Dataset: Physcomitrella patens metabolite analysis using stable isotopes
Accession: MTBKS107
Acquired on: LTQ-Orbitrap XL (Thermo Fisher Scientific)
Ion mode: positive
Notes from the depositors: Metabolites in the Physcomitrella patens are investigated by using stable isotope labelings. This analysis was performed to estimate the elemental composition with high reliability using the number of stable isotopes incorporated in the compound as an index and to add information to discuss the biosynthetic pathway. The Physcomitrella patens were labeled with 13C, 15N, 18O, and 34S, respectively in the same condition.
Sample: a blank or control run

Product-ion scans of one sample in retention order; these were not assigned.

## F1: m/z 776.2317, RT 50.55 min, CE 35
strong (>30%): 741.466 521.303 429.967 280.991 370.798 282.142 502.665
medium (5-30%): 341.203 429.020 740.372

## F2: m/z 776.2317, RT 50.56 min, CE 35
strong (>30%): 521.280 742.721 504.800 281.114 759.495 283.075 522.251
medium (5-30%): 497.286 502.736 742.065

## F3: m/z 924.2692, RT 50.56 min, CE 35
strong (>30%): 888.588 428.996 355.060 341.021 281.218
medium (5-30%): 370.763 267.012 594.531 905.713 808.717

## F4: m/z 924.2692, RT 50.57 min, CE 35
strong (>30%): 429.006 888.469 355.115 889.399
medium (5-30%): 370.844 887.812 429.830 502.751 341.059 281.110

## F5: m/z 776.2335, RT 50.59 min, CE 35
strong (>30%): 502.832 281.073 740.540 428.949 370.935 444.846 355.083
medium (5-30%): 518.833 341.033 267.053

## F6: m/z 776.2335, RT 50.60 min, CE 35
strong (>30%): 741.610 521.401 282.072 503.864 281.015 429.907 740.806 429.008
medium (5-30%): 502.954 497.320

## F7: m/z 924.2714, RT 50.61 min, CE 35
strong (>30%): 429.128 355.079 888.122
medium (5-30%): 341.037 325.070 888.935 445.071 267.117 503.107 281.117

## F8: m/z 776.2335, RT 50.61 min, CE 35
strong (>30%): 521.313 504.972
medium (5-30%): 430.928 742.188 281.181 497.329 522.385 372.222 503.283 370.864

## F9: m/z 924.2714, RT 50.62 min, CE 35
strong (>30%): 429.104 355.093 430.059
medium (5-30%): 341.114 370.952 325.222 887.926 326.194 889.786 502.984

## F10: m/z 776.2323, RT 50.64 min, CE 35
strong (>30%): 502.838 740.502 281.073 370.887 428.975 444.899
medium (5-30%): 355.122 341.089 266.932 518.850

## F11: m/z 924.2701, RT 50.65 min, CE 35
strong (>30%): 429.006 341.084 355.151
medium (5-30%): 502.912 888.760 518.972 267.029 325.062 445.199 370.882

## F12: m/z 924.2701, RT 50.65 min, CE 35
strong (>30%): 428.902 355.011 370.915 341.087 889.468 888.616
medium (5-30%): 444.983 281.124 430.130 325.113

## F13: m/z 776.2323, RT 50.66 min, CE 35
strong (>30%): 741.471 521.406 503.799 281.142 502.878 428.874 430.142 497.466
medium (5-30%): 341.191 758.410

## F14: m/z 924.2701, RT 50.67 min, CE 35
strong (>30%): 889.820 428.915 430.268 354.997
medium (5-30%): 325.210 281.157 370.895 888.741 504.650 342.941

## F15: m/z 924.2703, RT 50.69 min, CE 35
strong (>30%): 428.922 355.087 888.590
medium (5-30%): 341.061 370.973 444.929 281.136 502.950 325.046 887.460

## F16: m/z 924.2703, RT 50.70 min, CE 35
strong (>30%): 888.377 428.969 355.054 889.433 341.156 445.008 430.231
medium (5-30%): 371.050 280.981 356.051

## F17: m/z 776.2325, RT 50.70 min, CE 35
strong (>30%): 281.071 502.728 740.454 371.004 267.089 355.068 428.980 739.750
medium (5-30%): 341.048 518.529

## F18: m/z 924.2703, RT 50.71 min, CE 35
strong (>30%): 429.022 889.663 430.004 356.155
medium (5-30%): 430.992 888.696 341.095 371.991 355.077 370.833

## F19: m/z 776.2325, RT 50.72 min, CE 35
strong (>30%): 521.379 281.127 504.022 429.022
medium (5-30%): 741.714 355.035 282.186 502.861 430.173 497.299

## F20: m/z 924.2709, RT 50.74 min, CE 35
strong (>30%): 428.922 355.119 888.504
medium (5-30%): 341.118 444.923 370.884 281.137 325.137 502.757 887.443

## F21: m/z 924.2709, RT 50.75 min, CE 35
strong (>30%): 355.057 428.936 888.594 341.117
medium (5-30%): 445.010 370.668 281.093 356.178 502.852 430.044

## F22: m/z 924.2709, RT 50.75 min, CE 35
strong (>30%): 889.667 429.969 428.848
medium (5-30%): 355.244 280.907 431.124 370.847 281.972 888.831 357.177

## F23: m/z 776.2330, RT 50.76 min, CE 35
strong (>30%): 502.720 740.676 281.120 428.900 739.997 340.945 355.103 444.862
medium (5-30%): 758.054 759.393

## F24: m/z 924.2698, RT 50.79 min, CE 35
strong (>30%): 428.966 355.036 888.484
medium (5-30%): 341.103 370.933 444.810 281.062 325.014 502.728 887.619

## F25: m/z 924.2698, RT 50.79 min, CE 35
strong (>30%): 429.000 888.626 355.110 340.981 445.057 371.081
medium (5-30%): 281.148 887.711 429.976 502.894

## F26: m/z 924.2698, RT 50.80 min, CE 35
strong (>30%): 428.951 889.423 430.109 355.121 431.045 341.146 356.116 325.056 890.230 444.913

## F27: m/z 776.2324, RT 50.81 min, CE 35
strong (>30%): 502.660 281.148 740.495 355.075 370.972 518.854
medium (5-30%): 341.134 428.918 758.092 445.044

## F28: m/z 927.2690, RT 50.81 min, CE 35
strong (>30%): 430.190 890.141 891.756 355.014 431.039 429.030 343.038 357.973 432.041 357.242

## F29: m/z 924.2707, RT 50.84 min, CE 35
strong (>30%): 428.989 355.109 888.560
medium (5-30%): 340.995 444.931 371.000 281.062 325.044 887.710 502.793

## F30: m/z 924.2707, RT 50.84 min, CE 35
strong (>30%): 888.343 429.090 355.006
medium (5-30%): 371.075 444.725 429.954 889.194 341.090 503.147 371.965
